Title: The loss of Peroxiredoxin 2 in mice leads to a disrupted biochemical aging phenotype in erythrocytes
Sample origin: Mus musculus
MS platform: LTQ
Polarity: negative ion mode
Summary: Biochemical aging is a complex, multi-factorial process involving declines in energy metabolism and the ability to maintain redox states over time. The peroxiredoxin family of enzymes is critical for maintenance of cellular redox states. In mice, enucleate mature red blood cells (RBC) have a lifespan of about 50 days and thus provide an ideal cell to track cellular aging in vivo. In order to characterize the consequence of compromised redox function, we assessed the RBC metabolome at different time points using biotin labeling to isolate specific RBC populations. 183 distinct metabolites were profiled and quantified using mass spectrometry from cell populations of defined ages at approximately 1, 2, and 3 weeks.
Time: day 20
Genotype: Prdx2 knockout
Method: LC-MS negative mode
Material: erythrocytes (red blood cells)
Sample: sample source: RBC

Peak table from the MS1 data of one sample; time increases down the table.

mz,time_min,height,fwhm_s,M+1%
271.2,1.10,1.3e3,9,-
302.9,1.11,1.2e4,2,13
167.1,1.11,7.6e3,3,-
341.1,1.11,2.3e3,3,32
235.0,1.11,1.7e3,5,-
251.8,1.11,1.1e3,3,-
196.9,1.11,1.0e4,3,22
196.3,1.11,2.8e3,4,-
211.2,1.11,2.8e3,3,-
325.1,1.11,2.5e3,3,23
300.8,1.11,1.3e3,4,-
226.4,1.11,1.2e3,5,-
337.2,1.11,1.2e3,3,-
631.0,1.11,1.1e3,2,-
148.2,1.12,5.1e3,5,-
212.2,1.12,3.3e3,6,-
330.5,1.12,1.4e3,9,-
210.1,1.12,1.3e3,5,-
514.8,1.12,1.1e3,2,25
282.4,1.13,1.1e3,10,-
333.5,1.14,1.0e3,3,-
267.0,1.14,1.2e3,5,-
423.0,1.15,2.9e3,2,20
249.1,1.15,1.3e3,10,-
120.4,1.16,4.4e3,13,-
266.3,1.17,1.0e3,8,-
381.0,1.19,2.8e3,3,38
156.3,1.19,1.9e3,9,-
360.1,1.19,1.8e3,3,27
259.0,1.19,9.8e2,11,-
363.3,1.21,1.1e3,6,-
513.2,1.21,1.0e3,3,-
206.2,1.21,9.7e2,9,-
150.3,1.21,1.2e4,21,-
378.2,1.21,2.8e3,3,-
364.2,1.21,2.7e3,3,21
244.1,1.21,1.7e3,3,-
214.1,1.22,4.0e3,3,-
268.0,1.22,1.5e3,3,-
359.1,1.23,1.8e3,1,-
